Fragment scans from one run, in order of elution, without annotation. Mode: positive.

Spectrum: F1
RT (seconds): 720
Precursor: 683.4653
617.483|0.12,
616.484|0.51,
615.579|0.12,
615.478|1.00,
526.730|0.12,
359.295|0.11,
294.920|0.11,
137.131|0.12,
119.104|0.13,
97.058|0.12

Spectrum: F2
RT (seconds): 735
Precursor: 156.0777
156.077|1.00,
154.062|0.19,
146.059|0.06,
129.064|0.15,
128.058|0.16,
125.105|0.10,
112.076|0.09,
112.024|0.09,
106.063|0.09,
67.992|0.07

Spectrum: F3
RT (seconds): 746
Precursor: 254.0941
187.112|0.07,
173.092|0.17,
172.092|0.36,
149.135|0.07,
145.095|0.06,
116.069|0.06,
112.073|0.20,
101.058|0.21,
87.042|1.00,
86.057|0.07

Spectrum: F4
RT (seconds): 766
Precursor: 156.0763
156.076|1.00,
154.064|0.07,
141.052|0.08,
130.068|0.06,
129.945|0.06,
128.059|0.18,
115.051|0.07,
112.071|0.17,
104.049|0.08,
78.043|0.11

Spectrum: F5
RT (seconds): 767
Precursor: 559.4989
559.498|1.00,
557.463|0.03,
489.318|0.03,
388.721|0.03,
303.153|0.03,
221.035|0.03,
161.017|0.02,
159.823|0.03,
148.984|0.03,
104.990|0.02

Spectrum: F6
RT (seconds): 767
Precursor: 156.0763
156.076|1.00,
145.062|0.10,
129.069|0.09,
129.047|0.10,
128.061|0.18,
127.048|0.11,
104.045|0.12,
81.046|0.10,
78.036|0.09,
77.051|0.13

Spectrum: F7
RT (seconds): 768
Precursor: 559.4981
559.499|1.00,
515.300|0.03,
433.290|0.02,
427.702|0.02,
289.102|0.02,
217.076|0.03,
162.992|0.04,
158.958|0.04,
148.979|0.04,
90.977|0.02

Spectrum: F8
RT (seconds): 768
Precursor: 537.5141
535.310|0.21,
336.989|0.07,
300.299|0.09,
299.293|0.14,
283.275|0.22,
282.312|0.08,
282.272|1.00,
281.287|0.20,
128.946|0.08,
90.977|0.10

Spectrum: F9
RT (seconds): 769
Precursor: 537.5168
535.304|0.36,
523.269|0.14,
307.139|0.17,
299.298|0.27,
293.121|0.13,
283.275|0.55,
282.269|1.00,
281.283|0.17,
162.993|0.19,
148.979|0.22

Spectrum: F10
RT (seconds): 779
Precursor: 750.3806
747.458|0.10,
712.361|0.14,
711.355|0.39,
710.364|0.39,
709.360|1.00,
438.267|0.06,
236.138|0.07,
203.132|0.06,
186.120|0.06,
132.984|0.06

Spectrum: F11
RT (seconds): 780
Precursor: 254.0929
212.229|0.24,
172.092|1.00,
154.061|0.11,
130.081|0.12,
123.040|0.12,
112.073|0.22,
101.068|0.23,
87.042|0.75,
86.058|0.13,
81.070|0.10

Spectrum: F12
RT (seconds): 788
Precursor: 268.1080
227.246|0.26,
226.244|0.22,
186.106|0.38,
172.092|0.26,
158.963|0.17,
112.072|0.19,
101.057|1.00,
87.042|0.37,
86.972|0.17,
52.032|0.15

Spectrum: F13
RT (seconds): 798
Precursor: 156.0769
156.077|1.00,
154.060|0.13,
145.063|0.09,
130.061|0.07,
128.059|0.35,
121.962|0.09,
120.848|0.07,
117.052|0.09,
112.073|0.09,
80.049|0.07

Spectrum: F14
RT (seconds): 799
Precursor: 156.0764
156.076|1.00,
154.142|0.09,
154.058|0.14,
146.058|0.08,
129.064|0.15,
128.058|0.16,
81.049|0.08,
80.045|0.07,
77.035|0.08,
68.994|0.07

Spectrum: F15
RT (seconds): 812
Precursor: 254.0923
212.230|0.19,
194.100|0.10,
186.108|0.13,
172.092|0.93,
126.090|0.22,
112.072|0.46,
101.055|0.17,
88.049|0.14,
87.041|1.00,
60.049|0.10

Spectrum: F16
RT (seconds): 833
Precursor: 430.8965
429.264|0.24,
428.287|0.16,
366.097|0.20,
365.091|1.00,
346.050|0.15,
226.945|0.45,
158.960|0.45,
135.112|0.15,
101.057|0.16,
90.974|0.32

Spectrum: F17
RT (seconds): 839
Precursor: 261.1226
261.120|1.00,
245.141|0.16,
221.160|0.15,
206.108|0.14,
199.150|0.11,
189.086|0.18,
164.107|0.11,
161.091|0.15,
149.058|0.14,
147.072|0.19

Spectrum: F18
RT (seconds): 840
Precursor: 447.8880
445.298|0.12,
366.098|0.23,
365.092|1.00,
364.111|0.11,
226.943|0.20,
196.935|0.10,
158.959|0.38,
107.962|0.34,
90.976|0.20,
90.965|0.10

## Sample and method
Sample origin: Homo sapiens
Instrument: maXis
Study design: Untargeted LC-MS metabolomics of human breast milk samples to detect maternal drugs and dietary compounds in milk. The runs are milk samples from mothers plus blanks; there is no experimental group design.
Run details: method: RPLC positive mode, maXis impact HD; material: breast milk
Study: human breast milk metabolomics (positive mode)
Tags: breast milk, prenatal, drugs
Repository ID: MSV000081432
